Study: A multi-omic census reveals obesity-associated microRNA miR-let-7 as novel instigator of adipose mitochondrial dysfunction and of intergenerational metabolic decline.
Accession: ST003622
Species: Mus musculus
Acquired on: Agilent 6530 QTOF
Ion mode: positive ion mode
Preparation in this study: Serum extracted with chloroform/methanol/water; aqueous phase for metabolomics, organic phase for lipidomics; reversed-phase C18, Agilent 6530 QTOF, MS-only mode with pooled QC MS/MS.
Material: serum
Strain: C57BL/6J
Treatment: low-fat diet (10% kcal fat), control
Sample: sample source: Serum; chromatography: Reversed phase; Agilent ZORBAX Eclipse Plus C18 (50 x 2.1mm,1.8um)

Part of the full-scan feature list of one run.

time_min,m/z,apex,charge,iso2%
1.16,190.947,9.2e2,-,-
1.17,356.978,3.4e3,-,-
1.17,236.997,3.2e3,-,-
1.17,320.930,2.9e3,-,-
1.17,101.060,2.8e3,-,-
1.17,194.966,2.1e3,-,-
1.17,381.038,1.9e3,-,-
1.17,476.930,1.4e3,-,-
1.17,260.930,1.2e3,-,-
1.17,556.934,1.0e3,-,-
1.17,564.031,9.5e2,-,-
1.17,534.959,9.0e2,-,-
1.17,414.981,8.7e2,-,-
1.17,512.976,7.9e2,-,-
1.17,185.043,7.0e2,-,-
1.17,408.026,2.5e3,-,-
1.17,198.093,1.0e3,-,-
1.17,288.995,9.7e2,-,-
1.17,586.010,9.1e2,-,-
1.17,358.112,8.1e2,-,-
1.17,150.996,8.0e2,-,-
1.18,148.960,1.1e3,-,-
1.18,193.096,8.7e2,-,-
1.18,242.988,7.9e2,-,-
1.18,186.086,1.6e3,-,-
1.18,527.976,1.0e3,-,-
1.19,186.082,1.7e3,-,-
1.19,241.078,1.5e3,-,-
1.19,318.056,1.4e3,-,-
1.20,189.124,3.9e3,-,-
1.20,217.135,2.3e3,-,-
1.20,211.105,2.5e3,-,-
1.20,170.041,2.0e3,-,-
1.20,263.072,1.1e3,-,-
1.21,220.013,2.3e3,-,-
1.21,55.055,1.7e3,-,-
1.21,301.112,1.2e3,-,-
1.21,924.017,1.2e3,-,-
1.21,222.005,9.4e2,-,-
1.21,124.039,9.1e2,-,-
1.21,368.982,7.1e2,-,-
1.21,221.008,1.0e3,-,-
1.22,163.114,1.5e3,-,-
1.22,170.081,1.2e3,-,-
1.22,328.892,7.2e2,-,-
1.22,146.095,4.3e3,-,-
1.22,270.936,1.6e3,-,-
1.22,251.160,1.4e3,-,-
1.22,323.007,1.0e3,-,-
1.22,283.036,8.5e2,-,-
1.22,136.084,7.0e2,-,-
1.23,332.927,1.2e3,-,-
1.23,136.054,9.4e2,-,-
1.23,271.038,7.2e2,-,-
1.23,336.124,1.1e3,-,-
1.23,289.040,1.1e3,-,-
1.23,178.121,1.1e3,-,-
1.23,478.943,6.9e2,-,-
1.24,212.976,3.3e3,-,-
1.24,164.093,1.7e3,-,-
1.24,245.079,1.7e3,-,-
1.24,209.003,1.1e3,-,-
1.24,276.014,9.4e2,-,-
1.24,268.067,8.8e2,-,-
1.24,154.058,8.8e2,-,-
1.24,228.949,6.9e2,-,-
1.24,90.056,2.6e3,-,-
1.24,289.137,2.5e3,-,-
1.24,206.968,2.4e3,-,-
1.24,245.075,1.6e3,-,-
1.24,402.962,1.6e3,-,-
1.24,171.017,1.4e3,-,-
1.24,221.005,1.2e3,-,-
1.24,132.169,8.2e2,-,-
1.24,158.915,7.6e2,-,-
1.25,310.943,2.1e3,-,-
1.25,249.153,1.7e3,-,-
1.25,380.985,1.6e3,-,-
1.25,248.952,1.6e3,-,-
1.25,303.125,1.1e3,-,-
1.25,88.076,1.0e3,-,-
1.25,222.879,7.8e2,-,-
1.26,203.138,2.7e3,-,-
1.26,177.024,2.7e3,-,-
1.26,441.113,1.2e3,-,-
1.26,266.057,1.4e3,-,-
1.26,367.158,1.1e3,-,-
1.26,169.988,1.0e3,-,-
1.27,357.216,9.2e2,-,-
1.27,198.098,7.2e2,-,-
1.27,345.176,2.1e3,-,-
1.27,477.170,1.6e3,-,-
1.28,341.157,3.4e3,-,-
1.28,177.027,1.2e3,-,-
1.28,383.122,1.1e3,-,-
1.28,323.007,1.0e3,-,-
1.28,333.175,1.0e3,-,-
1.28,269.074,9.8e2,-,-
1.28,86.097,1.5e3,-,-
1.28,261.012,8.8e2,-,-
1.28,233.047,8.3e2,-,-
1.28,198.862,8.1e2,-,-
1.29,196.095,2.7e3,-,-
1.29,219.024,1.5e3,-,-
1.29,130.009,9.6e2,-,-
1.29,265.025,8.4e2,-,-
1.29,222.882,7.2e2,-,-
1.29,158.006,1.6e3,-,-
1.29,126.020,1.2e3,-,-
1.30,121.137,2.6e3,-,-
1.30,225.034,1.6e3,-,-
1.30,224.127,1.0e3,-,-
1.31,140.064,3.8e3,-,-
1.31,158.003,2.2e3,-,-
1.31,158.962,1.6e3,-,-
1.31,170.087,9.9e2,-,-
1.31,135.002,8.8e2,-,-
1.31,358.086,8.6e2,-,-
1.31,100.076,3.1e3,-,-
1.31,210.090,1.2e3,-,-
1.31,318.971,9.6e2,-,-
1.31,100.039,9.1e2,-,-
1.32,172.957,1.7e3,-,-
1.32,102.013,1.3e3,-,-
1.32,130.006,8.2e2,-,-
1.32,174.955,7.7e2,-,-
1.32,165.012,1.8e3,-,-
1.32,182.985,1.5e3,-,-
1.32,125.987,1.4e3,-,-
1.33,141.959,3.1e3,-,-
1.33,113.034,2.2e3,-,-
1.33,571.037,3.1e3,-,-
1.33,310.971,2.8e3,-,-
1.33,316.001,2.3e3,-,-
1.33,294.017,2.1e3,-,-
1.33,259.005,1.5e3,-,-
1.33,167.028,1.4e3,-,-
1.33,220.117,1.3e3,-,-
1.33,761.048,1.2e3,-,-
1.33,343.162,1.2e3,-,-
1.33,418.989,1.2e3,-,-
1.33,593.015,9.2e2,-,-
1.33,214.007,7.1e2,-,-
1.34,390.984,3.5e3,-,-
1.34,144.100,3.5e3,-,-
1.34,549.055,3.3e3,-,-
1.34,337.065,2.9e3,-,-
1.34,268.961,1.6e3,-,-
1.34,141.042,1.3e3,-,-
1.34,207.129,1.2e3,-,-
1.34,559.011,9.7e2,-,-
1.34,580.989,9.1e2,-,-
1.34,247.134,7.8e2,-,-
1.34,359.045,3.8e3,-,-
1.34,375.011,2.0e3,-,-
1.34,543.040,1.9e3,-,-
1.34,282.122,1.7e3,-,-
1.34,267.025,1.6e3,-,-
1.34,158.006,1.6e3,-,-
1.34,299.959,1.3e3,-,-
1.34,250.040,1.3e3,-,-
1.34,633.069,9.3e2,-,-
1.34,309.984,9.1e2,-,-
1.34,188.015,7.2e2,-,-
1.34,527.068,6.9e2,-,-
1.35,198.037,4.0e3,-,-
1.35,176.056,2.3e3,-,-
1.35,397.033,2.0e3,-,-
1.35,258.107,1.7e3,-,-
1.35,281.141,1.4e3,-,-
1.35,177.089,1.3e3,-,-
1.35,158.042,1.2e3,-,-
1.35,426.062,1.1e3,-,-
1.35,269.014,1.1e3,-,-
1.36,275.028,3.5e3,-,-
1.36,178.995,1.8e3,-,-
1.36,368.999,7.4e2,-,-
1.36,124.057,2.2e3,-,-
1.36,190.118,1.5e3,-,-
1.36,124.079,1.5e3,-,-
1.36,123.145,1.4e3,-,-
1.36,332.958,1.0e3,-,-
1.36,404.016,7.6e2,-,-
1.37,578.119,4.2e3,1,-
1.37,600.100,1.7e3,1,-
1.37,325.015,1.4e3,-,-
1.37,373.054,1.3e3,-,-
1.37,148.001,1.2e3,-,-
1.37,166.075,1.1e3,-,-
1.37,346.126,9.7e2,-,-
1.37,160.060,2.8e3,-,-
1.37,143.117,2.4e3,-,-
1.37,279.574,2.3e3,-,-
1.37,164.922,2.2e3,-,-
1.37,270.962,1.6e3,-,-
1.37,251.983,9.1e2,-,-
1.38,98.984,2.3e3,-,-
1.38,158.117,2.0e3,-,-
1.38,125.986,1.7e3,-,-
1.38,140.066,1.1e3,-,-
